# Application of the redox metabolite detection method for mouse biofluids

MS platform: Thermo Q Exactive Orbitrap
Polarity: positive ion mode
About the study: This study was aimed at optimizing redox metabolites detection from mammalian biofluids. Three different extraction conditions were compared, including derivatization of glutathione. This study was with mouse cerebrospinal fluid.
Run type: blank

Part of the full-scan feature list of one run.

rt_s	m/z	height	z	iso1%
871	139.018	9.5e4	-	-
874	114.091	7.2e5	-	-
877	135.102	6.2e5	-	-
882	74.096	5.4e6	-	-
895	114.091	7.2e5	-	-
895	164.128	1.0e5	-	-
899	139.018	8.4e4	-	-
909	375.937	1.1e5	-	-
911	139.018	8.6e4	-	-
915	143.040	2.9e5	-	-
918	171.149	1.3e6	-	-
927	135.102	6.5e5	-	-
932	280.983	7.6e4	-	-
933	74.096	6.1e6	-	-
933	114.091	7.0e5	-	-
935	171.149	1.3e6	-	-
944	171.149	1.3e6	-	-
947	74.096	6.1e6	-	-
950	114.091	6.7e5	-	-
950	139.018	9.1e4	-	-
951	74.096	6.1e6	-	-
954	74.097	6.0e6	-	-
957	143.040	3.4e5	-	-
957	139.018	7.6e4	-	-
965	74.096	5.2e6	-	-
966	139.018	8.8e4	-	-
974	171.149	1.2e6	-	-
974	114.091	6.4e5	-	-
974	143.040	3.3e5	-	-
975	135.102	5.5e5	-	-
975	139.018	9.3e4	-	-
983	311.945	7.8e4	-	-
984	257.967	9.1e4	-	-
991	198.001	1.9e5	-	-
992	74.096	7.0e6	-	-
992	139.018	8.9e4	-	-
998	143.040	3.5e5	-	-
1012	114.091	6.6e5	-	-
1012	139.018	8.1e4	-	-
1015	74.096	6.7e6	-	-
